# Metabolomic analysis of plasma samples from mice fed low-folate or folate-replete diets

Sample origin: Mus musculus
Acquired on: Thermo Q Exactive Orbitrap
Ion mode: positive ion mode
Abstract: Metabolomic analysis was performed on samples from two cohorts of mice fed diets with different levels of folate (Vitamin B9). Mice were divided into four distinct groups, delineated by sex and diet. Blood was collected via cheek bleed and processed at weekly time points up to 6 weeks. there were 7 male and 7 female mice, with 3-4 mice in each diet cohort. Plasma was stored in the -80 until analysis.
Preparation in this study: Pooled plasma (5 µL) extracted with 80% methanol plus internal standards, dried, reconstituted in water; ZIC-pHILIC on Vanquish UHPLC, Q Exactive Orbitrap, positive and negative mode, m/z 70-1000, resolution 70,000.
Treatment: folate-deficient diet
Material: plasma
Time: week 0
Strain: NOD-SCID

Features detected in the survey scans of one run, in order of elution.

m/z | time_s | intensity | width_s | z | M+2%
74.096 | 494 | 1.1e5 | 12 | - | -
172.067 | 496 | 4.7e5 | 12 | - | -
871.524 | 496 | 2.8e5 | 6 | - | -
204.009 | 496 | 1.8e5 | 7 | - | -
813.682 | 496 | 1.5e5 | 9 | - | -
853.371 | 497 | 2.1e5 | 6 | - | -
210.017 | 497 | 1.8e5 | 8 | - | -
154.044 | 497 | 1.7e5 | 17 | - | -
126.074 | 497 | 1.3e5 | 9 | - | -
289.150 | 498 | 5.5e5 | 9 | - | -
989.144 | 498 | 2.7e5 | 13 | - | -
343.161 | 498 | 2.3e5 | 20 | - | -
890.230 | 498 | 2.2e5 | 16 | - | -
781.220 | 498 | 2.2e5 | 13 | - | -
784.007 | 498 | 1.6e5 | 9 | - | -
100.076 | 499 | 3.3e5 | 15 | - | -
803.289 | 499 | 3.3e5 | 18 | - | -
119.090 | 499 | 1.9e5 | 22 | - | -
261.144 | 499 | 1.5e5 | 8 | - | -
365.143 | 499 | 1.4e5 | 7 | - | -
212.999 | 500 | 2.9e5 | 8 | - | -
197.079 | 500 | 2.6e5 | 8 | - | -
408.165 | 500 | 2.4e5 | 8 | - | -
989.367 | 500 | 1.9e5 | 11 | - | -
106.089 | 500 | 1.3e5 | 9 | - | -
803.407 | 501 | 3.6e5 | 32 | - | -
869.027 | 501 | 2.4e5 | 15 | - | -
758.940 | 501 | 2.3e5 | 14 | - | -
809.584 | 501 | 2.0e5 | 35 | - | -
440.217 | 501 | 1.8e5 | 7 | - | -
277.089 | 503 | 1.5e6 | 11 | 1 | -
184.064 | 503 | 4.1e5 | 14 | - | -
988.588 | 503 | 3.6e5 | 31 | 3 | -
169.036 | 503 | 2.4e5 | 9 | - | -
988.475 | 503 | 2.2e5 | 13 | 3 | -
293.063 | 503 | 2.1e5 | 9 | - | -
975.136 | 503 | 1.9e5 | 16 | - | -
243.145 | 504 | 5.6e5 | 8 | - | -
853.243 | 504 | 2.8e5 | 14 | - | -
317.174 | 505 | 3.2e5 | 16 | - | -
989.033 | 505 | 3.2e5 | 25 | - | -
205.068 | 506 | 1.2e6 | 13 | - | -
334.139 | 506 | 5.2e5 | 12 | - | -
139.050 | 506 | 4.9e5 | 15 | - | -
271.092 | 506 | 4.8e5 | 11 | - | -
302.087 | 506 | 3.8e5 | 12 | - | -
203.102 | 506 | 3.3e5 | 16 | - | -
383.203 | 506 | 3.2e5 | 18 | - | -
247.057 | 506 | 3.0e5 | 8 | - | -
774.218 | 506 | 2.6e5 | 12 | 1 | -
276.144 | 506 | 2.4e5 | 11 | - | -
348.176 | 506 | 2.4e5 | 18 | - | -
181.008 | 506 | 1.9e5 | 5 | - | -
125.090 | 506 | 1.3e5 | 23 | - | -
181.033 | 507 | 7.7e5 | 14 | - | -
803.230 | 507 | 3.8e5 | 15 | - | -
260.124 | 507 | 2.8e5 | 16 | - | -
219.134 | 507 | 2.7e5 | 9 | - | -
156.032 | 507 | 1.8e5 | 12 | - | -
339.077 | 507 | 1.6e5 | 9 | - | -
164.067 | 507 | 1.4e5 | 19 | - | -
203.015 | 509 | 6.2e5 | 14 | - | -
188.103 | 509 | 3.8e5 | 13 | - | -
988.700 | 509 | 3.4e5 | 8 | - | -
676.127 | 509 | 3.1e5 | 13 | - | -
233.063 | 509 | 1.7e5 | 14 | - | -
81.045 | 509 | 1.4e5 | 14 | - | -
197.007 | 509 | 1.4e5 | 6 | - | -
127.050 | 510 | 1.2e6 | 11 | - | -
890.029 | 510 | 3.5e5 | 14 | - | -
758.492 | 510 | 1.5e5 | 12 | - | -
176.128 | 511 | 1.2e6 | 11 | - | -
262.128 | 511 | 9.4e5 | 9 | - | -
167.070 | 511 | 8.6e5 | 9 | - | -
139.075 | 511 | 7.1e5 | 9 | - | -
853.432 | 511 | 5.7e5 | 8 | - | -
227.089 | 511 | 3.0e5 | 8 | - | -
853.370 | 511 | 2.6e5 | 15 | - | -
889.930 | 511 | 2.4e5 | 22 | - | -
245.113 | 511 | 1.8e5 | 8 | - | -
337.983 | 511 | 1.5e5 | 6 | - | -
335.985 | 511 | 1.4e5 | 7 | - | -
119.090 | 511 | 1.1e5 | 11 | - | -
361.171 | 512 | 8.7e5 | 12 | 1 | -
185.081 | 512 | 5.9e5 | 11 | - | -
874.929 | 512 | 5.0e5 | 8 | - | -
853.493 | 512 | 4.0e5 | 7 | - | -
219.026 | 512 | 3.1e5 | 15 | - | -
220.118 | 512 | 2.1e5 | 9 | - | -
111.080 | 512 | 1.9e5 | 9 | - | -
126.091 | 512 | 1.8e5 | 13 | - | -
151.075 | 512 | 1.7e5 | 8 | - | -
136.022 | 512 | 1.5e5 | 28 | - | -
772.583 | 512 | 1.4e5 | 18 | - | -
651.144 | 513 | 3.2e5 | 9 | 1 | -
758.828 | 513 | 3.0e5 | 12 | - | -
252.144 | 513 | 2.3e5 | 19 | - | -
205.107 | 513 | 1.8e5 | 7 | - | -
187.097 | 513 | 1.7e5 | 6 | - | -
910.462 | 513 | 1.7e5 | 11 | - | -
674.132 | 513 | 1.6e5 | 8 | - | -
118.065 | 513 | 1.3e5 | 9 | - | -
131.107 | 513 | 1.3e5 | 38 | - | -
169.086 | 513 | 1.3e5 | 6 | - | -
148.097 | 514 | 6.0e5 | 13 | - | -
247.140 | 514 | 5.3e5 | 11 | - | -
129.066 | 514 | 4.0e5 | 12 | - | -
212.178 | 514 | 3.8e5 | 28 | - | -
212.081 | 514 | 3.6e5 | 21 | - | -
803.524 | 514 | 3.0e5 | 9 | - | -
910.262 | 514 | 2.7e5 | 26 | - | -
123.080 | 514 | 2.2e5 | 8 | - | -
241.154 | 514 | 1.8e5 | 43 | - | -
230.122 | 514 | 1.5e5 | 21 | - | -
163.060 | 516 | 9.7e5 | 7 | - | -
669.179 | 516 | 7.2e5 | 17 | - | -
132.066 | 516 | 5.9e5 | 12 | - | -
910.327 | 516 | 3.7e5 | 25 | - | -
124.897 | 516 | 2.6e5 | 13 | - | -
813.619 | 516 | 2.6e5 | 5 | - | -
212.078 | 516 | 1.9e5 | 14 | - | -
146.081 | 517 | 5.3e5 | 12 | - | -
159.051 | 517 | 3.7e5 | 5 | - | -
126.895 | 517 | 2.9e5 | 12 | - | -
803.584 | 517 | 2.7e5 | 5 | - | -
671.176 | 517 | 2.5e5 | 15 | - | -
318.938 | 517 | 2.4e5 | 8 | - | -
743.540 | 517 | 2.3e5 | 9 | - | -
391.960 | 517 | 1.8e5 | 16 | - | -
231.124 | 517 | 1.1e5 | 11 | - | -
313.983 | 518 | 5.3e5 | 9 | - | -
853.681 | 518 | 3.8e5 | 23 | - | -
322.106 | 518 | 3.6e5 | 9 | - | -
332.133 | 518 | 3.1e5 | 6 | - | -
988.699 | 518 | 2.9e5 | 6 | - | -
975.209 | 518 | 2.8e5 | 5 | - | -
156.066 | 518 | 1.8e5 | 11 | - | -
369.351 | 518 | 1.7e5 | 12 | - | -
290.134 | 518 | 1.3e5 | 6 | - | -
248.113 | 519 | 3.7e5 | 9 | - | -
332.097 | 519 | 1.9e5 | 13 | - | -
803.347 | 520 | 4.0e5 | 13 | - | -
379.051 | 520 | 2.7e5 | 9 | - | -
797.523 | 520 | 1.4e5 | 8 | - | -
380.047 | 521 | 1.0e6 | 12 | - | -
303.073 | 521 | 7.7e5 | 9 | - | -
398.058 | 521 | 2.4e5 | 7 | - | -
458.025 | 521 | 1.5e5 | 6 | - | -
249.023 | 521 | 1.3e5 | 7 | - | -
304.075 | 523 | 3.1e5 | 9 | - | -
338.050 | 524 | 9.4e5 | 8 | - | -
711.068 | 524 | 8.8e5 | 9 | - | -
446.053 | 524 | 7.8e5 | 8 | - | -
340.047 | 524 | 6.9e5 | 8 | - | -
499.056 | 524 | 6.0e5 | 9 | - | -
448.050 | 524 | 5.2e5 | 8 | - | -
717.059 | 524 | 5.2e5 | 9 | - | -
497.059 | 524 | 4.6e5 | 8 | - | -
179.041 | 524 | 3.4e5 | 8 | - | -
910.395 | 524 | 2.8e5 | 19 | - | -
391.052 | 524 | 2.6e5 | 6 | - | -
283.049 | 524 | 2.0e5 | 6 | - | -
395.046 | 524 | 1.5e5 | 5 | - | -
191.103 | 525 | 1.3e6 | 12 | - | -
713.065 | 525 | 1.1e6 | 8 | 1 | 85
444.056 | 525 | 6.9e5 | 8 | - | -
501.053 | 525 | 5.1e5 | 8 | - | -
304.067 | 525 | 4.8e5 | 9 | - | -
336.053 | 525 | 4.5e5 | 8 | - | -
709.070 | 525 | 4.5e5 | 8 | - | -
177.043 | 525 | 3.2e5 | 8 | - | -
342.044 | 525 | 3.2e5 | 7 | - | -
285.047 | 525 | 2.9e5 | 8 | - | -
751.444 | 525 | 2.8e5 | 6 | - | -
442.059 | 525 | 2.7e5 | 6 | - | -
503.050 | 525 | 2.7e5 | 6 | - | -
315.088 | 525 | 2.4e5 | 6 | - | -
287.043 | 525 | 2.2e5 | 7 | - | -
450.047 | 525 | 2.0e5 | 7 | - | -
80.948 | 525 | 1.7e5 | 12 | - | -
145.050 | 526 | 1.1e6 | 6 | - | -
85.028 | 526 | 1.0e6 | 7 | - | -
162.076 | 526 | 8.2e5 | 8 | - | -
490.120 | 526 | 7.5e5 | 9 | - | -
144.066 | 526 | 6.0e5 | 9 | - | -
127.039 | 526 | 6.0e5 | 7 | - | -
228.123 | 526 | 5.2e5 | 14 | - | -
234.097 | 526 | 5.0e5 | 9 | - | -
489.123 | 526 | 4.2e5 | 8 | - | -
97.028 | 526 | 4.2e5 | 7 | - | -
910.126 | 526 | 4.2e5 | 5 | - | -
333.098 | 526 | 3.0e5 | 7 | - | -
272.124 | 526 | 2.7e5 | 10 | - | -
287.129 | 526 | 2.6e5 | 8 | - | -
170.118 | 526 | 2.4e5 | 20 | - | -
247.129 | 526 | 2.1e5 | 5 | - | -
368.135 | 526 | 2.0e5 | 5 | - | -
323.000 | 527 | 6.7e5 | 8 | - | -
670.182 | 527 | 3.9e5 | 8 | - | -
130.050 | 527 | 2.4e5 | 19 | - | -
